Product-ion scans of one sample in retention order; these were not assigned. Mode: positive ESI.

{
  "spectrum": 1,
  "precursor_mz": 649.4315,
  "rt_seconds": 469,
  "ms2": {"103.041": 66, "108.091": 66, "117.095": 100, "137.110": 61, "157.107": 38, "157.125": 49, "175.135": 93, "233.178": 63, "347.169": 46, "371.251": 41, "471.384": 34, "487.338": 39, "620.916": 73, "647.372": 47}
}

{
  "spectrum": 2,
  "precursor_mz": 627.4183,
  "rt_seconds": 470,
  "ms2": {"87.051": 38, "99.086": 22, "103.043": 37, "108.089": 22, "117.096": 60, "175.136": 62, "303.148": 26, "361.187": 32, "389.254": 21, "419.228": 33, "593.357": 21, "598.396": 34, "598.906": 28, "624.039": 100}
}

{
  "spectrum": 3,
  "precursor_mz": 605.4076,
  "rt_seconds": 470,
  "ms2": {"87.049": 11, "103.045": 10, "108.091": 8, "115.080": 6, "117.096": 11, "153.095": 5, "157.127": 6, "165.095": 100, "166.101": 8, "175.138": 11, "431.389": 15, "569.896": 5, "576.379": 9, "576.886": 8}
}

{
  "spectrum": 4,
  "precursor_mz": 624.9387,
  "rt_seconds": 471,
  "ms2": {"475.994": 2, "477.991": 4, "540.006": 9, "558.016": 4, "622.030": 100, "623.033": 16}
}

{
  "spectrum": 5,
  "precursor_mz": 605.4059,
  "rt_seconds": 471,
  "ms2": {"108.089": 7, "117.096": 17, "165.096": 100, "175.136": 13, "291.221": 6, "375.206": 7, "431.387": 6, "433.243": 6, "471.347": 9, "491.290": 10, "547.366": 7, "576.391": 15, "576.893": 11, "603.396": 8}
}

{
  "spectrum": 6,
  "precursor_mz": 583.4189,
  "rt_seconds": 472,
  "ms2": {"79.069": 40, "87.050": 79, "99.085": 58, "108.091": 80, "115.082": 46, "117.096": 100, "132.109": 96, "145.095": 42, "157.125": 53, "175.134": 38, "233.177": 35, "339.286": 52, "447.268": 39, "554.372": 82}
}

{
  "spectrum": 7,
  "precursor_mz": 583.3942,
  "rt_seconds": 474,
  "ms2": {"117.096": 100, "175.136": 52, "331.175": 60, "554.375": 94, "554.874": 67}
}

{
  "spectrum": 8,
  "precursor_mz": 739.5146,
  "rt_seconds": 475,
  "ms2": {"86.102": 54, "116.075": 36, "120.086": 49, "233.169": 20, "261.162": 13, "263.142": 100, "264.146": 13, "346.276": 13, "364.285": 16, "459.361": 88, "460.363": 35, "477.370": 15, "737.485": 32, "737.987": 26}
}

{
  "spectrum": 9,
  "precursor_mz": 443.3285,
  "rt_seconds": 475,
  "ms2": {"109.107": 5, "133.106": 4, "149.100": 19, "151.056": 4, "151.080": 100, "152.082": 10, "159.119": 5, "163.079": 6, "165.095": 7, "177.095": 5, "191.111": 40, "192.115": 5, "205.126": 24, "443.333": 6}
}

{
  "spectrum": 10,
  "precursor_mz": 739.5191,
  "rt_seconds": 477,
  "ms2": {"86.102": 33, "116.075": 28, "117.095": 8, "120.085": 28, "175.137": 13, "233.174": 10, "263.142": 45, "264.144": 12, "346.275": 11, "459.360": 48, "460.363": 16, "477.373": 9, "737.489": 100, "737.991": 73}
}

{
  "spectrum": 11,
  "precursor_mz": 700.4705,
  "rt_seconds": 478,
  "ms2": {"99.085": 34, "103.042": 32, "108.090": 79, "115.081": 33, "117.097": 100, "137.111": 25, "157.128": 72, "166.132": 23, "175.136": 81, "186.129": 36, "233.175": 30, "255.161": 26, "331.210": 29, "671.431": 22}
}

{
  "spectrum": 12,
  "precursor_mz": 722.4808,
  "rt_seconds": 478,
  "ms2": {"99.085": 28, "103.044": 20, "115.079": 18, "116.084": 16, "117.096": 100, "157.124": 26, "175.135": 48, "176.137": 17, "186.130": 24, "233.182": 22, "313.203": 21, "389.259": 19, "493.261": 17, "693.457": 21}
}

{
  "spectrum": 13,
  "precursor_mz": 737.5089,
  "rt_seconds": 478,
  "ms2": {"86.101": 76, "89.065": 27, "108.092": 29, "116.075": 28, "117.095": 100, "120.084": 30, "175.138": 70, "233.174": 40, "261.165": 27, "263.143": 60, "438.794": 33, "459.358": 57, "734.468": 42, "735.486": 35}
}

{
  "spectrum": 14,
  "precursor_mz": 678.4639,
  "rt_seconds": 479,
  "ms2": {"81.036": 23, "87.051": 38, "99.086": 62, "103.045": 39, "108.090": 68, "115.081": 47, "117.095": 100, "137.110": 55, "157.126": 76, "175.138": 90, "233.182": 39, "313.200": 25, "649.436": 25, "676.435": 21}
}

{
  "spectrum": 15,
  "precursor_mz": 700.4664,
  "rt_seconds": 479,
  "ms2": {"87.049": 40, "99.085": 27, "103.042": 25, "108.091": 40, "117.096": 100, "157.128": 25, "175.136": 52, "186.129": 19, "233.177": 19, "255.158": 19, "333.159": 22, "449.243": 25, "671.452": 21, "671.944": 32}
}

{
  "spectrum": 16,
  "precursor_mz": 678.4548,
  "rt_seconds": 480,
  "ms2": {"87.050": 25, "99.083": 36, "103.044": 21, "108.091": 76, "115.079": 27, "117.096": 79, "157.126": 44, "175.138": 100, "233.179": 48, "405.214": 19, "447.299": 18, "521.297": 19, "649.435": 28, "649.925": 27}
}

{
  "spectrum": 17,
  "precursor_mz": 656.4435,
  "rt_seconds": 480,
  "ms2": {"87.050": 50, "99.087": 38, "103.042": 35, "108.091": 100, "115.080": 47, "117.095": 92, "137.112": 60, "157.127": 52, "175.138": 80, "233.177": 57, "291.218": 29, "419.227": 28, "627.419": 42, "653.407": 37}
}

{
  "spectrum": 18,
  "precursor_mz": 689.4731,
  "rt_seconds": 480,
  "ms2": {"87.048": 34, "103.042": 40, "117.096": 100, "175.138": 83, "235.120": 40, "391.195": 94, "449.245": 34, "507.282": 34, "623.364": 48, "681.404": 47, "686.444": 61, "686.922": 81, "687.416": 40, "687.484": 51}
}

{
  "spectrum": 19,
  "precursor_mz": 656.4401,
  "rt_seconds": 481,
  "ms2": {"87.049": 65, "103.044": 37, "108.091": 46, "115.079": 44, "117.098": 100, "157.126": 43, "175.137": 89, "233.176": 31, "313.201": 31, "389.254": 40, "535.316": 26, "627.419": 24, "627.929": 40, "651.392": 28}
}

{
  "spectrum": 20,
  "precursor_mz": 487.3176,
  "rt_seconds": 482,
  "ms2": {"81.075": 7, "95.090": 11, "109.105": 6, "137.065": 9, "193.093": 7, "195.104": 13, "197.084": 100, "198.087": 17, "205.087": 9, "211.104": 6, "231.106": 10, "237.114": 6, "263.129": 9, "469.293": 8}
}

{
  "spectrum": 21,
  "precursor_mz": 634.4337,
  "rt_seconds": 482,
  "ms2": {"87.049": 79, "99.085": 44, "108.089": 53, "115.079": 81, "117.096": 96, "137.111": 35, "157.125": 59, "166.134": 30, "175.139": 100, "233.179": 51, "353.231": 32, "605.404": 63, "605.912": 35, "632.490": 31}
}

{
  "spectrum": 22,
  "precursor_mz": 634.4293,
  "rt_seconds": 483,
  "ms2": {"87.049": 82, "99.086": 24, "103.044": 30, "108.092": 70, "117.097": 100, "157.126": 50, "175.137": 53, "233.180": 49, "375.202": 28, "433.243": 31, "447.289": 30, "491.285": 35, "605.406": 32, "631.416": 25}
}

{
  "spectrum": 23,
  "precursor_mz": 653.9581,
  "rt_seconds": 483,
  "ms2": {"87.049": 30, "99.085": 47, "115.084": 35, "117.094": 100, "157.126": 33, "175.137": 50, "186.126": 28, "389.254": 39, "419.228": 25, "627.930": 40, "650.408": 27, "650.448": 79, "650.936": 27, "651.407": 31}
}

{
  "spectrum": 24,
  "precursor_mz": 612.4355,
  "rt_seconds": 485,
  "ms2": {"87.049": 55, "99.085": 38, "103.045": 61, "108.089": 71, "115.081": 42, "117.092": 50, "175.137": 84, "233.178": 32, "609.341": 100, "610.349": 41}
}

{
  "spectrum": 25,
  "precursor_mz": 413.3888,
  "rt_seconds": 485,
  "ms2": {"121.103": 4, "149.101": 100, "150.103": 9, "151.080": 11, "161.098": 3, "174.107": 3, "175.117": 6, "189.102": 3, "189.130": 41, "190.130": 5, "191.111": 4, "203.146": 7, "204.154": 3, "205.128": 3}
}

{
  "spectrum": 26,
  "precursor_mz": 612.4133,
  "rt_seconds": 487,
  "ms2": {"117.059": 38, "117.095": 69, "175.136": 50, "184.077": 47, "261.222": 67, "279.233": 100, "583.399": 74, "583.902": 78, "609.342": 88, "610.351": 45}
}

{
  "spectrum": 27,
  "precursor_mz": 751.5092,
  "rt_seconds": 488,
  "ms2": {"99.083": 23, "108.090": 51, "115.080": 22, "117.095": 74, "157.111": 26, "175.137": 100, "233.177": 54, "711.958": 54}
}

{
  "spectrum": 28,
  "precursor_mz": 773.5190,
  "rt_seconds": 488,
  "ms2": {"87.048": 41, "115.078": 42, "117.096": 100, "133.089": 33, "157.128": 90, "175.137": 99, "233.179": 76, "313.194": 37, "331.209": 34, "447.297": 39, "545.367": 32, "693.992": 71, "711.418": 37, "741.451": 39}
}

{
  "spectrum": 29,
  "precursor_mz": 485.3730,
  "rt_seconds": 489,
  "ms2": {"86.102": 9, "187.077": 14, "321.284": 23, "337.210": 11, "482.370": 24, "483.380": 100}
}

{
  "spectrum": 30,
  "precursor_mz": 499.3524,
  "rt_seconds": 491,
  "ms2": {"163.081": 27, "335.172": 28, "337.209": 38, "481.317": 26, "497.275": 32, "497.330": 60, "497.363": 100}
}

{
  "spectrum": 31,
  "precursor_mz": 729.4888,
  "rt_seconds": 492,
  "ms2": {"87.050": 30, "99.087": 41, "108.090": 20, "115.080": 37, "117.095": 83, "137.111": 30, "157.106": 28, "175.136": 100, "186.126": 30, "233.179": 37, "313.202": 30, "389.251": 47, "623.366": 21, "679.461": 28}
}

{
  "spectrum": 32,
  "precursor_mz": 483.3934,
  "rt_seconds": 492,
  "ms2": {"331.265": 9, "395.298": 10, "399.322": 8, "451.351": 8, "480.315": 9, "481.255": 27, "481.296": 20, "481.368": 100}
}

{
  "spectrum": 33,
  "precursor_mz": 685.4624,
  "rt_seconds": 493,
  "ms2": {"87.049": 69, "99.085": 31, "108.090": 43, "117.095": 74, "157.108": 25, "157.128": 33, "166.131": 26, "175.136": 100, "226.039": 29, "303.146": 25, "361.187": 28, "419.234": 23, "477.271": 24, "656.452": 23}
}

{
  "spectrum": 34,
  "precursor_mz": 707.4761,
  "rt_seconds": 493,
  "ms2": {"87.048": 65, "99.087": 38, "103.043": 40, "108.091": 47, "115.080": 44, "117.096": 90, "157.128": 54, "175.137": 100, "186.129": 40, "233.177": 46, "313.204": 56, "405.213": 51, "463.254": 64, "678.963": 37}
}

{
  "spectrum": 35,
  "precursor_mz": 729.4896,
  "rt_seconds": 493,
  "ms2": {"89.066": 23, "99.086": 22, "108.093": 54, "115.080": 47, "117.097": 91, "157.125": 57, "175.136": 100, "195.156": 29, "233.178": 53, "389.249": 19, "447.295": 19, "563.383": 24, "582.390": 17}
}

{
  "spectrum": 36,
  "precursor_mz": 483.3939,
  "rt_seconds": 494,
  "ms2": {"187.042": 17, "194.131": 16, "321.276": 11, "453.374": 19, "454.380": 15, "481.261": 19, "481.366": 100}
}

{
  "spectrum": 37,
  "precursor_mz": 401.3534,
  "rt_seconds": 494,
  "ms2": {"95.090": 9, "97.070": 65, "109.070": 100, "121.105": 10, "123.085": 20, "135.121": 8, "147.120": 9, "149.137": 9, "175.152": 9, "177.131": 9, "299.241": 17, "365.324": 11, "383.335": 30, "384.336": 9}
}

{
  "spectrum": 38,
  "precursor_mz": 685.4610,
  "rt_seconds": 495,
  "ms2": {"108.090": 70, "115.080": 77, "117.094": 100, "131.075": 78, "157.107": 78, "157.129": 49, "175.137": 92, "233.179": 52, "361.187": 61, "389.256": 51, "401.342": 40, "419.226": 40, "593.346": 47, "656.430": 47}
}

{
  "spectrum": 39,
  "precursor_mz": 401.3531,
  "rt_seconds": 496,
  "ms2": {"95.091": 9, "97.070": 63, "107.091": 7, "109.069": 100, "121.106": 8, "123.085": 17, "133.105": 7, "135.121": 9, "147.121": 8, "149.137": 7, "161.137": 7, "177.132": 8, "299.240": 13, "383.333": 20}
}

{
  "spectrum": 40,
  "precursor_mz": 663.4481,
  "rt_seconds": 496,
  "ms2": {"99.085": 50, "108.090": 75, "117.095": 100, "137.111": 40, "157.129": 39, "175.137": 91, "433.245": 43, "549.343": 49, "607.366": 39, "634.426": 44, "634.936": 40, "635.939": 35, "661.384": 47, "661.465": 50}
}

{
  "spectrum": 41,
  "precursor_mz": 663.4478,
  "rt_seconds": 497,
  "ms2": {"99.085": 85, "101.103": 44, "117.095": 98, "131.073": 43, "157.128": 58, "175.139": 87, "389.260": 50, "433.246": 43, "447.302": 44, "463.293": 47, "542.251": 47, "634.421": 97, "660.434": 100, "661.457": 59}
}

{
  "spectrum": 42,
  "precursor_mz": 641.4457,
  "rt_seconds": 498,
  "ms2": {"87.049": 50, "108.091": 30, "115.081": 28, "117.096": 100, "137.111": 32, "157.127": 45, "175.137": 94, "233.178": 40, "389.229": 26, "542.253": 75, "581.383": 34, "612.413": 74, "639.414": 29}
}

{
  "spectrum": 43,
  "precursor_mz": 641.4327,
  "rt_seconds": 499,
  "ms2": {"99.087": 25, "115.080": 45, "117.095": 78, "133.091": 34, "157.125": 42, "175.136": 88, "186.127": 26, "313.203": 38, "447.260": 30, "505.303": 31, "542.245": 31, "543.271": 47, "612.417": 100, "612.919": 92}
}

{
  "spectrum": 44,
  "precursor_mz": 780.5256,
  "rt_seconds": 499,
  "ms2": {"87.051": 40, "99.086": 39, "108.091": 69, "117.097": 100, "133.091": 30, "137.111": 54, "157.125": 40, "175.137": 85, "186.125": 33, "233.181": 68, "291.223": 44, "609.341": 29, "693.992": 87, "695.005": 30}
}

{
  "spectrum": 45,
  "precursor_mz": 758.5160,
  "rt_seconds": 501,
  "ms2": {"87.052": 40, "99.084": 58, "108.091": 81, "115.079": 40, "117.096": 100, "137.111": 50, "157.108": 31, "175.134": 46, "176.141": 22, "186.123": 32, "233.180": 36, "297.156": 23, "313.203": 21, "739.451": 21}
}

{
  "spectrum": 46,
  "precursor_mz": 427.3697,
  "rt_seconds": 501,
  "ms2": {"137.099": 7, "149.101": 13, "163.116": 6, "165.095": 100, "166.097": 11, "175.114": 4, "177.095": 11, "187.117": 4, "191.110": 10, "199.117": 3, "203.112": 9, "205.127": 14, "219.137": 6, "231.144": 3}
}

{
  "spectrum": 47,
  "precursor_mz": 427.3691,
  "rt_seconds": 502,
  "ms2": {"69.074": 3, "109.106": 3, "135.084": 3, "137.100": 6, "149.100": 12, "163.114": 12, "165.095": 100, "166.099": 11, "177.094": 15, "191.112": 13, "203.110": 8, "205.124": 9, "219.143": 3, "231.143": 3}
}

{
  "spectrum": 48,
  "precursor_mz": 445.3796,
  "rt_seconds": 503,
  "ms2": {"81.074": 7, "107.089": 6, "109.106": 6, "149.099": 11, "165.096": 100, "166.098": 10, "177.094": 8, "191.110": 13, "203.112": 21, "205.129": 24, "217.131": 6, "231.140": 9, "427.361": 12, "428.365": 6}
}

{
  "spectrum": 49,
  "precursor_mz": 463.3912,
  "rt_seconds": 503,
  "ms2": {"149.100": 10, "163.116": 11, "165.095": 100, "166.098": 10, "175.119": 5, "177.095": 13, "191.111": 13, "203.111": 7, "205.126": 16, "217.121": 5, "219.142": 9, "231.142": 9, "427.362": 21, "428.358": 7}
}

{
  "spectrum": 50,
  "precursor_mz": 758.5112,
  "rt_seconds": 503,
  "ms2": {"87.049": 44, "99.084": 23, "108.090": 25, "115.080": 40, "117.095": 100, "157.109": 38, "157.129": 28, "175.136": 42, "177.117": 23, "186.129": 31, "233.178": 44, "389.258": 26, "565.316": 25, "739.451": 21}
}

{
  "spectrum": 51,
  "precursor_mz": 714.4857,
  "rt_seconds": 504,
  "ms2": {"87.049": 65, "99.085": 58, "103.044": 35, "108.090": 88, "115.080": 47, "117.094": 100, "157.108": 36, "157.125": 92, "175.136": 87, "186.129": 60, "233.180": 50, "361.189": 38, "389.252": 38, "535.308": 43}
}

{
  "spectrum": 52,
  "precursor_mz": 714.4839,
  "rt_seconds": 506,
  "ms2": {"87.049": 54, "99.086": 37, "103.043": 33, "115.082": 28, "117.096": 100, "157.108": 36, "157.125": 64, "175.136": 56, "186.126": 32, "233.175": 40, "361.176": 29, "389.252": 29, "419.225": 47, "447.295": 29}
}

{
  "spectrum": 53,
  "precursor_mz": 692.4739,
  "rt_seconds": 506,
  "ms2": {"87.049": 42, "108.090": 100, "117.096": 67, "157.124": 74, "175.136": 78, "184.076": 38, "186.131": 44, "233.180": 47, "375.203": 34, "389.253": 31, "433.247": 31, "491.282": 31, "549.330": 33, "663.450": 43}
}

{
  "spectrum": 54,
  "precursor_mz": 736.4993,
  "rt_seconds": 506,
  "ms2": {"108.090": 46, "115.078": 38, "117.097": 100, "175.138": 54, "186.129": 52, "313.202": 60, "389.259": 65, "409.274": 45, "438.292": 58, "447.298": 40, "467.311": 48, "467.805": 38, "496.331": 67, "505.335": 62}
}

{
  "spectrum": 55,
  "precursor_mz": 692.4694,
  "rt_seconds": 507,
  "ms2": {"99.087": 100, "115.079": 54, "117.095": 75, "157.124": 54, "175.135": 82, "233.175": 47, "331.218": 49, "375.201": 89, "389.259": 61, "433.245": 49, "491.283": 46, "549.337": 39, "607.372": 47, "665.412": 54}
}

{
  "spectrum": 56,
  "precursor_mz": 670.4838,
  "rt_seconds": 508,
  "ms2": {"87.050": 56, "99.085": 100, "108.091": 57, "115.078": 50, "117.096": 58, "137.111": 94, "157.128": 65, "175.138": 84, "233.179": 65, "331.210": 31, "485.366": 31, "641.444": 51, "641.938": 32, "668.496": 60}
}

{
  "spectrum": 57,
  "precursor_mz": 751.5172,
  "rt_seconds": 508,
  "ms2": {"115.079": 47, "117.095": 89, "131.073": 61, "157.128": 49, "175.138": 86, "215.144": 27, "233.183": 34, "313.202": 36, "331.215": 28, "389.254": 40, "438.283": 29, "711.956": 80, "748.487": 30, "749.504": 100}
}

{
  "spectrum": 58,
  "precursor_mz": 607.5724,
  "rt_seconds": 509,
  "ms2": {"109.106": 10, "135.120": 11, "149.136": 11, "163.152": 9, "179.183": 9, "189.167": 12, "203.183": 12, "205.199": 9, "217.199": 9, "243.214": 9, "257.230": 14, "285.260": 16, "369.354": 100, "370.359": 30}
}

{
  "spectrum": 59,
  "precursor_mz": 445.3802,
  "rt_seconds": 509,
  "ms2": {"95.090": 6, "149.102": 10, "151.079": 44, "163.115": 11, "165.095": 100, "166.097": 7, "175.115": 8, "177.095": 12, "191.111": 17, "203.111": 10, "205.127": 18, "219.141": 8, "231.145": 6, "427.358": 7}
}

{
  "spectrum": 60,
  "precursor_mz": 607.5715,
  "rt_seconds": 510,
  "ms2": {"135.121": 14, "149.137": 13, "163.153": 9, "179.183": 10, "189.166": 14, "203.183": 12, "205.198": 9, "217.201": 10, "233.229": 10, "243.213": 12, "257.229": 14, "285.261": 14, "369.353": 100, "370.357": 33}
}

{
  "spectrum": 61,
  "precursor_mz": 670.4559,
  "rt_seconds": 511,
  "ms2": {"99.087": 57, "117.096": 68, "132.107": 40, "133.087": 29, "157.124": 27, "175.137": 47, "215.149": 33, "371.240": 37, "389.214": 50, "447.257": 32, "447.294": 33, "563.361": 33, "641.432": 100, "641.935": 38}
}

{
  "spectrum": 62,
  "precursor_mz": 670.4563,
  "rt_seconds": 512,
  "ms2": {"117.095": 78, "132.104": 57, "157.111": 36, "175.135": 23, "389.243": 24, "447.261": 35, "447.299": 43, "563.371": 22, "610.078": 25, "621.390": 37, "641.440": 100, "641.942": 47, "650.424": 25, "668.508": 22}
}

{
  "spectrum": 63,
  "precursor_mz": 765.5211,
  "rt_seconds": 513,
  "ms2": {"87.050": 19, "99.085": 17, "103.045": 19, "108.090": 42, "115.080": 26, "117.096": 100, "157.125": 27, "166.132": 19, "175.138": 55, "233.177": 27, "347.169": 17, "389.254": 19, "505.335": 17, "736.503": 16}
}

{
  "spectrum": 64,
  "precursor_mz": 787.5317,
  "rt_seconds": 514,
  "ms2": {"99.085": 38, "108.091": 54, "115.080": 55, "117.095": 100, "157.126": 34, "175.138": 77, "177.122": 23, "184.078": 65, "186.127": 31, "233.177": 48, "389.251": 28, "429.294": 30, "447.295": 30, "505.338": 27}
}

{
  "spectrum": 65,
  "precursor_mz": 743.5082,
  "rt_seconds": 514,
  "ms2": {"87.049": 28, "99.085": 53, "108.090": 67, "115.080": 31, "117.095": 77, "137.111": 36, "157.127": 42, "175.137": 100, "233.178": 48, "244.173": 31, "389.250": 47, "447.297": 37, "563.380": 23, "651.392": 27}
}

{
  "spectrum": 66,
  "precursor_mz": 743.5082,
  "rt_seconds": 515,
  "ms2": {"87.049": 31, "108.091": 100, "115.079": 31, "117.096": 98, "157.125": 43, "175.137": 85, "233.179": 38, "389.252": 34, "419.228": 20, "447.298": 20, "467.317": 30, "477.270": 21, "505.334": 20, "709.433": 26}
}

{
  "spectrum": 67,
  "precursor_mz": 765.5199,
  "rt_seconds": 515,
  "ms2": {"108.092": 51, "117.094": 100, "157.107": 32, "157.127": 46, "175.137": 84, "186.128": 55, "347.167": 33, "363.292": 74, "405.207": 37, "447.291": 38, "521.295": 39, "579.337": 36, "753.454": 37, "763.532": 33}
}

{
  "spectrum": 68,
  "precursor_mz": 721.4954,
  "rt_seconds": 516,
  "ms2": {"87.050": 37, "99.087": 19, "103.044": 15, "108.091": 52, "115.079": 41, "117.095": 100, "137.111": 36, "157.127": 52, "175.137": 78, "184.078": 15, "233.175": 25, "447.292": 21, "692.469": 17, "718.446": 18}
}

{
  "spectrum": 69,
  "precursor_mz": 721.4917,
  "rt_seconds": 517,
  "ms2": {"87.049": 31, "99.085": 57, "108.091": 85, "115.079": 41, "117.096": 100, "137.112": 56, "157.126": 44, "175.136": 71, "184.076": 24, "215.146": 20, "233.179": 32, "375.200": 24, "607.372": 19, "718.471": 34}
}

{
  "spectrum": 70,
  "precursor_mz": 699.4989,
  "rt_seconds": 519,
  "ms2": {"87.050": 53, "89.063": 46, "99.085": 69, "108.090": 77, "115.078": 55, "117.094": 86, "133.090": 40, "137.111": 38, "157.124": 97, "175.135": 100, "306.282": 42, "505.327": 44, "697.421": 51, "697.757": 46}
}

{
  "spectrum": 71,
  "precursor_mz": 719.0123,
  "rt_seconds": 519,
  "ms2": {"87.049": 38, "99.084": 43, "103.043": 31, "108.090": 65, "115.080": 35, "117.096": 100, "133.090": 35, "157.127": 58, "175.136": 73, "184.077": 56, "233.178": 32, "433.247": 32, "692.469": 31, "715.491": 80}
}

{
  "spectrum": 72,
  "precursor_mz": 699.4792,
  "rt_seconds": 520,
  "ms2": {"87.049": 42, "99.082": 23, "108.091": 37, "115.079": 40, "117.095": 100, "137.112": 40, "157.128": 32, "175.138": 50, "177.115": 26, "233.174": 29, "447.268": 23, "639.764": 24, "670.463": 46, "697.426": 48}
}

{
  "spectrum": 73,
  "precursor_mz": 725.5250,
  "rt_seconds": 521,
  "ms2": {"87.048": 12, "99.085": 19, "108.090": 30, "115.081": 18, "117.095": 69, "131.075": 13, "133.090": 13, "175.137": 39, "233.180": 13, "447.300": 12, "721.976": 97, "722.475": 100, "722.979": 35, "723.483": 12}
}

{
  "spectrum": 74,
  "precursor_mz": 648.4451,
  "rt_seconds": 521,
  "ms2": {"117.097": 44, "157.125": 16, "175.137": 22, "221.147": 14, "233.180": 14, "612.420": 100, "612.930": 58, "613.421": 37, "644.750": 31, "645.082": 90, "645.415": 69, "645.752": 25, "646.079": 14}
}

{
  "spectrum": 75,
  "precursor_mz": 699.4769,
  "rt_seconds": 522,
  "ms2": {"99.086": 61, "117.060": 26, "117.094": 100, "157.124": 32, "175.134": 48, "233.176": 39, "389.221": 27, "389.254": 36, "447.295": 39, "505.328": 28, "563.341": 27, "621.391": 36, "670.456": 57, "670.960": 57}
}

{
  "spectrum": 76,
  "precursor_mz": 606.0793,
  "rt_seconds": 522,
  "ms2": {"87.049": 51, "99.085": 54, "117.095": 100, "175.137": 88, "197.119": 53, "313.195": 56, "371.240": 95, "389.258": 85, "447.290": 60, "505.330": 59, "603.404": 70, "604.334": 63, "604.374": 75}
}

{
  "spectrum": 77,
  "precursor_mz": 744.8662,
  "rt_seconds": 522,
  "ms2": {"108.090": 77, "115.080": 78, "117.096": 98, "157.126": 89, "175.137": 98, "233.174": 75, "389.256": 70, "438.288": 86, "447.301": 99, "467.314": 66, "496.328": 100, "505.330": 76, "563.380": 66, "679.464": 90}
}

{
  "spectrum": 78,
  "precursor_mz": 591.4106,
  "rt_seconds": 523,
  "ms2": {"87.049": 40, "89.064": 47, "99.086": 38, "115.080": 37, "117.096": 100, "157.124": 35, "175.135": 41, "261.224": 39, "389.252": 49, "447.290": 36, "505.337": 50, "567.336": 45, "589.371": 50, "589.688": 40}
}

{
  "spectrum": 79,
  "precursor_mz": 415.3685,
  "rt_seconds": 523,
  "ms2": {"123.086": 2, "151.080": 100, "152.083": 11, "177.095": 5, "191.111": 22, "192.112": 3, "205.126": 4}
}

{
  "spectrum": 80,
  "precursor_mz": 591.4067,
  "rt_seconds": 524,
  "ms2": {"87.051": 57, "115.079": 41, "117.095": 47, "157.124": 53, "310.315": 56, "331.205": 47, "371.242": 63, "389.246": 47, "390.264": 38, "447.292": 57, "505.331": 64, "567.342": 41, "588.368": 35, "589.393": 100}
}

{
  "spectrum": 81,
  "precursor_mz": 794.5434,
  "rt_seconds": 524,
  "ms2": {"87.050": 32, "99.086": 37, "108.091": 59, "115.079": 30, "117.096": 100, "137.111": 26, "157.128": 44, "175.137": 73, "233.179": 61, "538.526": 33, "695.413": 25, "753.456": 25, "791.854": 68, "792.183": 40}
}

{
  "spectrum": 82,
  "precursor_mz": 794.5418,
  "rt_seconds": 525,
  "ms2": {"108.090": 93, "115.079": 39, "117.096": 100, "157.123": 52, "166.131": 44, "175.137": 98, "186.128": 69, "233.179": 75, "331.211": 40, "405.209": 41, "447.292": 57, "505.336": 48, "538.523": 43, "791.858": 38}
}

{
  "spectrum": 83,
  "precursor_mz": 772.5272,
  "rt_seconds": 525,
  "ms2": {"87.049": 58, "103.044": 31, "108.090": 45, "115.079": 52, "117.094": 92, "137.111": 27, "157.125": 68, "175.137": 100, "186.128": 42, "233.180": 42, "389.258": 35, "447.295": 39, "651.390": 33, "767.475": 35}
}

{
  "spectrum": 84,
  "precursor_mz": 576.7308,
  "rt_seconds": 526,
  "ms2": {"117.093": 76, "175.137": 45, "389.252": 62, "447.291": 64, "563.369": 47, "573.431": 56, "574.408": 100}
}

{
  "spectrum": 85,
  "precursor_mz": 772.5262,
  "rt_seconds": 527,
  "ms2": {"87.048": 26, "99.084": 50, "108.092": 32, "117.097": 100, "137.111": 27, "157.107": 31, "157.127": 55, "175.138": 70, "233.176": 42, "389.252": 38, "447.300": 31, "477.270": 29, "621.428": 25, "709.435": 35}
}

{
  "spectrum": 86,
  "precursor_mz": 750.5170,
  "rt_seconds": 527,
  "ms2": {"87.051": 25, "99.085": 15, "108.091": 35, "117.094": 28, "157.127": 28, "175.136": 35, "233.178": 22, "389.253": 17, "711.959": 22, "747.486": 82, "747.821": 100, "748.154": 98, "748.490": 47, "748.825": 24}
}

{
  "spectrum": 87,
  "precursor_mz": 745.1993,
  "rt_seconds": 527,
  "ms2": {"117.095": 100, "157.126": 60, "175.138": 78, "186.127": 48, "233.180": 79, "389.254": 58, "438.295": 45, "447.292": 78, "467.309": 63, "496.340": 52, "505.337": 53, "621.421": 50, "742.479": 65, "743.497": 71}
}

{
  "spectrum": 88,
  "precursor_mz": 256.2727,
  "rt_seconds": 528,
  "ms2": {"69.077": 27, "70.071": 42, "71.093": 20, "81.075": 16, "83.090": 35, "84.087": 100, "97.106": 26, "98.099": 18, "238.257": 84, "239.260": 23}
}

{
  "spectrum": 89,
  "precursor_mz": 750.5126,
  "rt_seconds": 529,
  "ms2": {"87.050": 12, "99.085": 15, "108.089": 19, "115.080": 14, "117.095": 37, "157.127": 16, "175.137": 28, "233.178": 13, "447.293": 14, "747.486": 82, "747.818": 100, "748.154": 69, "748.487": 32, "748.820": 13}
}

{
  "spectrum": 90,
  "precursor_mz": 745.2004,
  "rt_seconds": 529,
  "ms2": {"117.095": 69, "137.111": 40, "157.110": 48, "175.137": 91, "233.178": 40, "389.250": 49, "409.275": 52, "438.291": 52, "467.314": 73, "525.356": 41, "554.367": 46, "563.376": 52, "737.513": 42, "743.499": 100}
}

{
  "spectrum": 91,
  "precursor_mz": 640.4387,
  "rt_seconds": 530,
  "ms2": {"87.050": 45, "115.080": 43, "117.095": 100, "133.089": 78, "144.082": 43, "157.128": 43, "175.137": 57, "233.180": 52, "313.201": 40, "389.258": 60, "447.293": 51, "542.248": 45, "585.397": 44, "638.395": 92}
}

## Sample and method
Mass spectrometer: impact
Study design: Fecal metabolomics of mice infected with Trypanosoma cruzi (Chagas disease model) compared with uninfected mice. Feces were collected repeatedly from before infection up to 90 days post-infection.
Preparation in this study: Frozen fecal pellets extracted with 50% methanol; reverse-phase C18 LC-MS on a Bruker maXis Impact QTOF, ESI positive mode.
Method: LC-MS C18 positive ESI, maXis Impact
Run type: pooled QC
